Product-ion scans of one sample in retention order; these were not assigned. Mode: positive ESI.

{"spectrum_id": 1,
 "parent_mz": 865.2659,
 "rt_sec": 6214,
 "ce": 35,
 "ions": [[330.4035, 64], [355.1358, 290], [356.0870, 66], [371.1501, 103], [417.4546, 60], [428.9745, 100], [444.9707, 82], [445.9789, 54], [504.9505, 97], [552.7135, 88], [639.3420, 125], [655.2402, 45], [741.1978, 45], [742.1459, 63], [743.2819, 502], [744.6168, 44], [757.5389, 57], [815.4952, 49], [847.2958, 999], [848.3871, 410]]}

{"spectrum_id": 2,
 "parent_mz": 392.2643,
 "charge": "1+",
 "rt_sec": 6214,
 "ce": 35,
 "ions": [[124.9584, 136], [137.0374, 179], [144.9711, 729], [147.0568, 337], [149.1378, 366], [153.1804, 207], [161.0703, 122], [171.2081, 136], [189.2074, 108], [197.2359, 108], [225.0760, 223], [229.0100, 210], [278.9326, 122], [279.9641, 344], [291.3121, 194], [304.2474, 158], [307.2309, 172], [318.1389, 129], [325.1570, 672], [328.9788, 146], [336.3914, 408], [340.7830, 229], [343.3346, 951], [344.1086, 215], [354.3960, 217], [361.1997, 999], [374.1270, 459], [374.7512, 222]]}

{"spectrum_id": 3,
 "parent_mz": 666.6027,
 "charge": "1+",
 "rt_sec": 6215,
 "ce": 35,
 "ions": [[293.8833, 305], [311.2737, 397], [371.1619, 270], [387.3565, 336], [473.3684, 460], [499.5958, 463], [537.2094, 999], [592.6219, 302], [607.6576, 286], [618.5208, 223], [621.4195, 649], [649.0216, 540], [649.7241, 429]]}

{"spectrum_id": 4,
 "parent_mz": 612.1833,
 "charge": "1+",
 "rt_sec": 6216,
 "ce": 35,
 "ions": [[241.1795, 42], [251.0720, 67], [266.9990, 107], [268.0918, 152], [269.1503, 169], [281.1731, 52], [282.1225, 66], [283.1526, 152], [285.1553, 85], [295.1864, 44], [298.6987, 82], [313.1198, 45], [355.1101, 895], [356.0697, 999], [357.0334, 675], [359.4280, 49], [371.0032, 65], [373.2899, 62], [416.1722, 140], [427.2351, 43], [488.9706, 108], [523.3192, 68], [576.9702, 59], [579.0650, 133], [580.3664, 44], [581.2596, 118], [593.7796, 58], [595.2047, 703]]}

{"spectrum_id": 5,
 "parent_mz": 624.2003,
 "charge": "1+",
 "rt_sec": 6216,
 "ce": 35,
 "ions": [[263.8492, 61], [285.0742, 113], [329.2725, 130], [355.2086, 84], [371.2455, 75], [373.2421, 999], [390.3042, 56], [391.0058, 189], [414.2866, 114], [455.9140, 56], [474.2059, 113], [495.4059, 48], [499.2725, 43], [544.5278, 45], [549.5354, 46], [550.3481, 64], [575.4810, 293], [588.3897, 43], [591.3143, 138], [592.4355, 71], [593.6568, 126], [606.4239, 349], [607.5034, 182]]}

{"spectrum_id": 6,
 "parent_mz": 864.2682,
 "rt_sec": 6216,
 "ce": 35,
 "ions": [[267.0069, 78], [281.2347, 75], [296.7330, 93], [299.0203, 63], [329.2026, 111], [353.0655, 40], [355.1229, 621], [371.1879, 94], [417.4357, 92], [428.9605, 80], [444.9952, 206], [476.8362, 46], [502.9291, 112], [508.3286, 66], [593.3855, 43], [637.3336, 163], [692.7808, 40], [697.1854, 58], [705.7745, 131], [707.9850, 126], [715.4037, 51], [743.1922, 380], [779.4276, 61], [797.1514, 46], [803.4033, 41], [820.7344, 136], [828.7018, 45], [847.2313, 999]]}

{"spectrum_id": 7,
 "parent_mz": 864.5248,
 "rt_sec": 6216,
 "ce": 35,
 "ions": [[281.2425, 294], [297.1182, 209], [315.0064, 69], [329.0991, 77], [341.1345, 382], [354.1884, 113], [355.2127, 261], [370.9460, 133], [373.3637, 74], [374.0082, 84], [429.0370, 157], [445.0333, 65], [461.2204, 69], [477.0118, 147], [502.4913, 148], [517.5713, 51], [564.3617, 126], [565.8322, 209], [571.4788, 57], [590.0805, 58], [639.5067, 88], [671.7429, 84], [743.3942, 879], [779.1419, 82], [779.9025, 56], [818.0778, 72], [846.1965, 50], [847.4254, 999]]}

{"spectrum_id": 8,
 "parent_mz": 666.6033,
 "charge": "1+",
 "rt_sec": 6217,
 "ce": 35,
 "ions": [[281.3108, 180], [345.3330, 178], [389.3315, 246], [390.1656, 122], [423.1280, 213], [461.0270, 150], [577.4949, 77], [582.0270, 121], [636.4849, 785], [649.6824, 999]]}

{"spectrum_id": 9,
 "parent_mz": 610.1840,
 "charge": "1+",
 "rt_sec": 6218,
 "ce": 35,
 "ions": [[221.2376, 45], [267.0961, 52], [268.2358, 56], [281.0615, 71], [282.2083, 49], [295.3100, 69], [355.1146, 964], [356.0355, 999], [357.1069, 705], [372.1225, 48], [389.2552, 45], [420.9521, 41], [485.5460, 50], [491.0721, 73], [504.7593, 41], [541.3860, 47], [549.4833, 40], [563.6377, 51], [578.2464, 43], [594.1214, 76], [595.3301, 608]]}

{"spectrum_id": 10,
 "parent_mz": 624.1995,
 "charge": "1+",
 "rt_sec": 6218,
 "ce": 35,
 "ions": [[255.1780, 79], [355.0481, 88], [356.1533, 158], [373.2874, 999], [389.4289, 41], [391.1409, 311], [414.2294, 112], [477.4442, 76], [508.0366, 55], [536.6163, 56], [543.5495, 86], [557.5035, 55], [568.1481, 66], [575.6175, 97], [580.3624, 52], [606.5397, 95], [607.5552, 142], [608.5556, 65]]}

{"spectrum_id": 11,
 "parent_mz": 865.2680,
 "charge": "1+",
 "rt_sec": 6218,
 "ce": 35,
 "ions": [[267.9542, 52], [312.9382, 56], [325.3911, 54], [329.3761, 106], [355.1213, 153], [356.0981, 45], [370.9841, 145], [402.9740, 41], [429.9097, 46], [477.3367, 44], [549.1990, 69], [639.2875, 106], [655.2087, 132], [743.2587, 657], [744.3491, 209], [789.9471, 54], [814.7376, 45], [847.2460, 999], [848.3305, 272]]}

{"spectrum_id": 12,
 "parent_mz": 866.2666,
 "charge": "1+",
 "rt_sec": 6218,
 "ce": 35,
 "ions": [[255.2087, 165], [267.0482, 485], [269.0322, 407], [282.1428, 276], [297.1284, 413], [327.3053, 360], [329.0750, 239], [341.2245, 165], [355.2150, 343], [356.8563, 202], [372.0484, 119], [373.1059, 337], [374.3635, 582], [409.2628, 219], [444.9294, 392], [506.1517, 232], [508.3870, 261], [603.7899, 254], [612.4292, 135], [628.6909, 276], [743.5175, 306], [744.2941, 999], [761.8203, 182], [769.6099, 239], [809.2465, 122], [819.6029, 164], [838.8615, 142], [848.1898, 776]]}

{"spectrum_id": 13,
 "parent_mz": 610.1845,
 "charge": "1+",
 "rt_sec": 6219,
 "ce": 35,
 "ions": [[221.0217, 64], [267.2283, 502], [267.9606, 87], [269.1039, 45], [281.2407, 112], [282.3465, 78], [285.0399, 97], [287.1001, 49], [309.0623, 41], [313.1046, 55], [326.9954, 50], [333.0988, 74], [355.0792, 999], [356.1903, 662], [356.9317, 647], [369.3734, 48], [371.1743, 84], [398.0131, 41], [403.0923, 62], [444.5026, 47], [513.0504, 52], [522.0616, 95], [541.2833, 58], [567.0030, 73], [579.2701, 104], [595.1231, 706]]}

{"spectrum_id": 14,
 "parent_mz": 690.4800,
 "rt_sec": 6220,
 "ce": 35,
 "ions": [[233.2122, 93], [312.2581, 182], [395.3293, 187], [434.3648, 72], [569.3201, 65], [608.9235, 180], [622.5899, 187], [623.4146, 277], [624.0485, 115], [639.5829, 130], [641.5824, 999], [643.3653, 267], [673.2352, 733]]}

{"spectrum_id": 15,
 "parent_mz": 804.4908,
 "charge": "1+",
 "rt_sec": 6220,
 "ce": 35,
 "ions": [[266.8961, 68], [353.6927, 75], [373.0034, 196], [397.2458, 41], [399.4116, 52], [415.3750, 66], [416.9552, 169], [473.4822, 52], [477.4385, 80], [527.2037, 50], [643.6225, 68], [683.1870, 188], [715.6253, 59], [759.3921, 59], [786.5186, 148], [787.3468, 999]]}

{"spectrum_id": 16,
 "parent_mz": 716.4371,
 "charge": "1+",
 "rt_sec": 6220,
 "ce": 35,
 "ions": [[225.2162, 78], [226.9965, 53], [265.0778, 80], [287.1098, 48], [371.2440, 64], [373.2758, 45], [463.2266, 67], [522.9474, 70], [549.0655, 57], [559.5170, 61], [577.0599, 92], [595.3220, 125], [611.5107, 58], [649.3636, 49], [653.4904, 41], [655.4256, 69], [667.6381, 77], [684.3561, 44], [685.7170, 55], [697.9095, 70], [699.3578, 999]]}

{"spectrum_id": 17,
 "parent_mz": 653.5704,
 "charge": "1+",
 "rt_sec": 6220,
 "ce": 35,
 "ions": [[201.1098, 319], [205.0859, 292], [237.2552, 160], [269.9364, 363], [283.0609, 136], [304.2169, 182], [317.0663, 571], [319.6550, 250], [350.7469, 118], [369.2295, 132], [384.3829, 724], [390.3480, 251], [401.3928, 204], [402.3945, 147], [407.6910, 132], [414.8885, 146], [471.4286, 132], [494.8754, 181], [514.7696, 132], [531.6568, 182], [573.9078, 181], [581.3674, 334], [586.9589, 521], [608.1723, 183], [619.8837, 500], [623.6150, 999], [636.2996, 945], [637.1349, 885]]}

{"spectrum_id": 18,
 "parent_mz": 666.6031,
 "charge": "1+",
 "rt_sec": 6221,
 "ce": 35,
 "ions": [[249.2801, 272], [267.2966, 155], [283.2030, 80], [286.1346, 101], [297.2742, 107], [354.1185, 107], [395.4326, 107], [398.1993, 293], [418.1973, 80], [475.3051, 287], [505.6638, 70], [519.2140, 134], [536.7003, 213], [543.7065, 269], [581.4108, 407], [582.8189, 113], [595.0153, 107], [599.5777, 114], [604.7020, 80], [606.6164, 91], [609.9731, 743], [617.4233, 230], [631.4582, 204], [634.5817, 70], [635.2338, 410], [647.7651, 109], [648.6989, 999], [649.6190, 285]]}

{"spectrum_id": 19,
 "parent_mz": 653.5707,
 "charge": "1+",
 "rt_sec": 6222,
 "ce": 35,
 "ions": [[201.8727, 287], [205.2382, 201], [215.0447, 446], [232.2627, 300], [233.0903, 458], [285.1143, 293], [333.2526, 298], [341.2074, 209], [350.9093, 307], [355.1851, 999], [370.9219, 676], [372.7073, 234], [383.1610, 721], [384.2180, 622], [389.1574, 341], [401.2996, 627], [402.1762, 475], [406.9625, 300], [432.4054, 248], [506.0060, 214], [519.3100, 269], [522.0873, 272], [568.9504, 265], [587.6116, 405], [605.5043, 453], [620.2574, 317], [636.5136, 733], [637.1960, 375]]}

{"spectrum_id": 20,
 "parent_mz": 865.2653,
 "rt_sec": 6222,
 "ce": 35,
 "ions": [[249.9304, 60], [251.0589, 72], [266.9433, 89], [280.9158, 85], [329.2160, 159], [355.1224, 158], [356.0134, 112], [429.3102, 73], [445.1974, 72], [457.4219, 62], [477.2998, 123], [478.3434, 52], [479.0961, 62], [503.0309, 78], [504.2490, 53], [507.3315, 94], [608.8828, 95], [639.4454, 68], [699.3422, 224], [743.1981, 689], [744.4034, 181], [763.8080, 85], [775.6596, 68], [780.0084, 87], [796.9722, 93], [801.3846, 55], [847.3115, 999], [848.4616, 123]]}

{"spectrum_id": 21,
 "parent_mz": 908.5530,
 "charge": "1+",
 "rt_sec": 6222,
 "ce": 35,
 "ions": [[311.3843, 71], [329.2407, 97], [373.1419, 69], [375.2344, 59], [417.1293, 69], [432.9930, 82], [441.0345, 62], [477.4893, 191], [485.3895, 52], [523.4920, 44], [611.2365, 59], [617.6064, 92], [639.6212, 60], [655.4343, 173], [683.3041, 191], [743.3514, 66], [785.1395, 111], [786.8503, 192], [787.5422, 595], [802.7875, 62], [807.5839, 56], [823.2636, 100], [833.5583, 61], [840.8116, 105], [846.3615, 47], [890.7565, 111], [891.4438, 999]]}

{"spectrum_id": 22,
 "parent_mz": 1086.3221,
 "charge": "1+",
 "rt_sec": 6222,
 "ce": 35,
 "ions": [[430.1513, 716], [446.0978, 367], [589.4774, 350], [597.2687, 757], [669.7959, 299], [869.7096, 667], [1027.7628, 999], [1038.1436, 571]]}

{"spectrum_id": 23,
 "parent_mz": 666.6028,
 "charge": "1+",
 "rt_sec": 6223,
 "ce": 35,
 "ions": [[317.1000, 113], [336.3089, 108], [348.2289, 115], [353.4286, 283], [355.0862, 113], [391.2399, 368], [437.8729, 136], [471.7043, 164], [473.5018, 219], [475.2114, 358], [483.1802, 193], [497.3218, 114], [522.8018, 143], [537.5518, 278], [552.7104, 226], [563.3757, 113], [575.3568, 188], [578.1678, 188], [578.8928, 362], [582.2668, 243], [605.8583, 138], [610.2987, 300], [617.5063, 374], [621.0347, 415], [635.3165, 508], [648.7529, 999], [649.5222, 171], [650.4489, 305]]}

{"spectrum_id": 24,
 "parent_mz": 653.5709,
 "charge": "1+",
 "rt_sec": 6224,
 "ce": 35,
 "ions": [[199.2073, 256], [215.2132, 154], [219.0887, 158], [259.2209, 136], [281.1978, 237], [283.1901, 244], [305.3600, 148], [314.3318, 298], [324.1377, 428], [373.1084, 238], [383.2461, 999], [389.2252, 781], [401.4815, 563], [447.7791, 221], [469.5418, 208], [486.2443, 276], [543.7933, 416], [545.9627, 332], [561.3299, 246], [572.4598, 178], [575.4032, 255], [587.5603, 633], [605.2616, 591], [608.9338, 411], [619.1285, 192], [623.1431, 580], [636.8777, 581], [637.7007, 196]]}

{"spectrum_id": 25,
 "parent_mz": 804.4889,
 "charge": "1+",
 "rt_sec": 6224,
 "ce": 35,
 "ions": [[301.0413, 98], [327.3890, 138], [331.2950, 98], [390.3866, 85], [417.0391, 107], [443.2220, 41], [501.4600, 55], [507.2815, 98], [551.3064, 58], [577.0111, 67], [592.5673, 43], [681.7433, 155], [683.1131, 239], [699.2705, 61], [715.3904, 49], [719.5918, 126], [743.6768, 55], [745.3473, 254], [786.7455, 209], [787.3666, 999]]}

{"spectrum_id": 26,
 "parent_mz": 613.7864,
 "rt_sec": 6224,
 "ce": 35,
 "ions": [[266.9584, 90], [284.1983, 72], [288.3010, 50], [355.0949, 83], [356.1496, 220], [357.1069, 397], [358.1406, 436], [371.8078, 273], [375.1379, 73], [402.2008, 48], [546.6891, 48], [564.4823, 138], [567.8963, 82], [568.5530, 76], [583.4109, 112], [595.2520, 71], [596.1950, 999]]}

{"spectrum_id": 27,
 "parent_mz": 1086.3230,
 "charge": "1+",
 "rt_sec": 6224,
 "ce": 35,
 "ions": [[325.8863, 554], [356.2119, 197], [371.2227, 309], [439.4341, 451], [445.2626, 314], [477.6762, 553], [587.4092, 490], [734.7943, 386], [751.4533, 999], [785.8190, 489], [877.6083, 219], [947.1541, 466], [974.1724, 419], [992.2637, 171], [998.9325, 180], [1017.5906, 130], [1037.8333, 825], [1067.9044, 451], [1069.0892, 285], [1071.0088, 155]]}

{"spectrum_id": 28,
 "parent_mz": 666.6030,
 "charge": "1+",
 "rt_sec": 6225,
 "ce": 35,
 "ions": [[284.7354, 235], [290.1176, 159], [296.8928, 138], [493.1118, 319], [534.4833, 542], [598.9067, 704], [599.7783, 426], [617.4633, 999], [648.6749, 160]]}

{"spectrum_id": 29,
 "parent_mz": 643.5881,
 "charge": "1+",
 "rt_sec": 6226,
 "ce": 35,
 "ions": [[262.9753, 232], [336.6827, 368], [370.9728, 568], [371.8664, 999], [373.3698, 230], [403.0775, 500], [420.3436, 258], [450.4556, 149], [511.4744, 137], [516.6981, 528], [541.5888, 755], [555.6736, 189], [573.3930, 662], [576.9016, 342], [593.6799, 831], [594.5021, 353], [599.4072, 137], [611.8532, 391], [612.4922, 308], [625.3087, 798]]}

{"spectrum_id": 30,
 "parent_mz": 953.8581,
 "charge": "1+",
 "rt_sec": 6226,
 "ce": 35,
 "ions": [[329.0314, 285], [493.5801, 89], [507.1143, 165], [516.0965, 45], [594.3740, 67], [607.1725, 53], [655.3371, 67], [715.7410, 254], [742.3087, 196], [752.4302, 121], [800.1442, 85], [832.2324, 67], [869.2607, 347], [890.0478, 44], [897.2493, 58], [899.9692, 40], [922.2761, 266], [936.2662, 999], [938.0255, 311]]}

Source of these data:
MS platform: LTQ-FT (Thermo Fisher Scientific)
Run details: a blank or control run
Study: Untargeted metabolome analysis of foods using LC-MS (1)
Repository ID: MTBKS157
